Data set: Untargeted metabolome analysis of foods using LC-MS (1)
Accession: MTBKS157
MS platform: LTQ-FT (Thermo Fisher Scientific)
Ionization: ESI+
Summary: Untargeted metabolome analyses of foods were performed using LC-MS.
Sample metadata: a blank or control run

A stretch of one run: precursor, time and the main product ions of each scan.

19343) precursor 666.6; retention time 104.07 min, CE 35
635.1|33,617.3|74,612.3|79,608.7|32,606.1|65,585.5|56,563.6|53,559.6|100,496.6|26,419.6|47,415.5|39,353.2|9,315.2|46,302.3|15,289.1|30,251.2|15

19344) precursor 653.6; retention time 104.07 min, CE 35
653.3|38,636.3|90,626.1|28,604.4|15,599.9|53,590.4|18,581.6|15,571.2|15,536.8|12,505.2|11,501.4|11,485.4|26,466.9|66,453.4|25,439.6|84,406.5|36,401.2|23,399.1|47,383.3|98,381.4|10,369.3|45,359.5|16,326.9|62,313.5|81,309.5|31,271.1|32,269.1|30,265.5|29,253.4|25,245.5|25,241.0|54,230.3|17,200.9|100,189.3|26

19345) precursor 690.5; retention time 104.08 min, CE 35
671.6|29,645.7|100,623.5|46,569.4|15,442.3|34,439.4|22,406.2|24,393.3|25,296.7|73,257.4|44,220.5|59,212.5|59

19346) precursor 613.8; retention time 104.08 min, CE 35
596.2|100,595.5|17,594.8|5,570.9|15,564.1|23,519.8|22,497.6|6,493.4|6,427.9|15,343.4|16,303.2|14,271.0|16

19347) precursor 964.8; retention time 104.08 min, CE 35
929.0|34,919.7|15,777.9|19,723.2|12,711.6|100,617.3|48

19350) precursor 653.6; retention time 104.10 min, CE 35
635.2|17,604.8|48,599.7|98,590.7|69,588.7|45,568.3|41,561.4|36,508.1|80,471.2|28,437.2|21,389.4|79,383.3|86,363.9|60,355.0|60,345.2|54,341.3|19,285.1|100,257.3|26

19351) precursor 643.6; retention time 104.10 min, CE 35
625.7|37,612.7|53,578.6|40,545.7|24,508.2|96,426.3|18,374.1|23,371.7|12,369.3|67,319.3|19,308.1|100,225.1|47

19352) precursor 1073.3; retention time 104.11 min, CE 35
1054.4|19,1023.6|15,1002.7|45,969.1|100,958.7|29,515.4|7

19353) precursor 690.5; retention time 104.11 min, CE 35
673.3|54,672.7|9,631.3|28,569.8|14,542.0|100,394.9|39,380.1|20,355.1|8,335.3|9,329.5|11,258.9|13

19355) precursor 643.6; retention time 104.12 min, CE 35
643.8|40,628.6|60,627.2|45,626.3|47,625.5|59,612.2|31,587.0|38,585.8|37,580.4|10,576.6|25,576.0|24,545.6|19,536.5|100,416.3|29,390.2|23,374.3|17,372.3|38,341.7|35,329.2|36,274.0|16

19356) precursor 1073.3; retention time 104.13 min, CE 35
706.6|100,631.5|86,550.8|72

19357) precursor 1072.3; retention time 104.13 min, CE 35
920.0|31,871.8|100

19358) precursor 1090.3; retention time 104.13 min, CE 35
1029.9|18,983.3|12,953.3|34,935.4|45,672.4|15,639.5|100

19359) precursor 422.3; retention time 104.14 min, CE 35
404.3|100,391.4|73,377.5|10,373.6|21,337.4|61,329.5|12,327.7|9,265.5|6,245.8|11,211.3|25,204.9|14,193.3|22,187.2|6,172.8|11,158.9|10,135.1|8

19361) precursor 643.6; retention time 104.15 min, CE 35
625.7|62,612.4|31,607.1|22,598.1|15,575.9|100,549.3|29,504.6|37,492.5|19,468.5|38,445.7|25,371.9|23,366.6|26,330.0|21,327.2|67,285.0|75,219.1|17

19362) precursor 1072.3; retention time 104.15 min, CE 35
1072.1|25,1012.0|16,969.7|41,963.2|19,932.8|16,848.3|16,826.6|19,724.5|100,587.1|58,355.4|29

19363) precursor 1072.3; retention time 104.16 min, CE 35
1042.6|16,1024.0|21,1021.6|15,995.3|25,898.7|10,870.6|9,726.2|100,706.9|14,361.6|14

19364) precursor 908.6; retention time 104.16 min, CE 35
908.9|33,891.3|60,858.2|28,847.8|40,810.8|31,787.6|40,731.7|100,593.3|22,433.0|53,329.5|12

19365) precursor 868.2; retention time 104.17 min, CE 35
868.0|35,823.9|98,800.7|90,756.6|52,730.4|54,713.3|63,693.6|43,659.4|73,643.9|51,619.5|21,578.8|49,563.2|100,534.1|65,522.9|30,415.2|53,362.5|48,281.2|32,251.1|18,246.4|27

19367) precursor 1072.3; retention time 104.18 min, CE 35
869.8|100,402.5|100

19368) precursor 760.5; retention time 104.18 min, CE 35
743.1|100,740.1|17,724.3|15,655.3|31,639.2|12,627.0|11,531.1|13,462.6|30,448.7|5,373.4|13,320.4|7,315.5|27,311.2|4

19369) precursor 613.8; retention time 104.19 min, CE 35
596.5|67,595.3|64,582.2|100,564.3|73,563.5|24,539.4|31,532.6|54,520.3|47,519.3|20,512.9|41,479.2|11,463.4|22,432.2|8,420.7|11,404.1|30,371.2|16,369.6|22,368.9|11,308.4|17,278.3|23,269.0|12,267.0|19,255.3|27,223.1|36,220.8|12,210.7|18

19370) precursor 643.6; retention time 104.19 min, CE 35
627.5|100,626.9|60,564.0|25,557.2|19,541.5|44,532.5|27,485.5|19,447.3|19,419.4|17,373.4|41

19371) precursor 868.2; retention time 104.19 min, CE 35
850.4|100,832.6|10,800.5|47,785.8|19,737.4|45,667.9|35,579.3|15,488.8|15

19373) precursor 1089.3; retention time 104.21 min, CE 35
979.7|47,730.5|27,718.3|81,662.1|20,603.6|67,503.2|36,446.1|100,431.0|85,416.6|74,356.1|43

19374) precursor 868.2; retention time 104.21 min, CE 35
851.7|22,821.7|13,800.8|11,782.6|12,773.0|38,770.9|19,744.5|21,675.7|16,578.6|23,562.9|100,505.2|22,445.0|31,371.1|11,357.0|32,355.2|12,341.1|11,307.9|7,281.3|80

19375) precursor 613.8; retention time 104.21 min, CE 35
596.5|13,595.5|98,582.4|100,567.5|19,530.3|12,468.3|20,462.0|25,413.6|25,348.2|20,345.5|97

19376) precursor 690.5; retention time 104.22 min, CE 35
690.9|81,616.1|36,560.5|18,477.4|68,452.5|100,321.1|44

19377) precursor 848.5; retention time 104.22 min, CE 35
831.4|100,799.2|25,785.9|33,759.5|23,730.6|43,727.6|13,482.3|17,373.0|31,328.9|44,316.9|19

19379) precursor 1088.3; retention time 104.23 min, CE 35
1072.0|40,1039.2|100,854.7|44,806.4|67,503.5|69,342.0|60,340.7|93
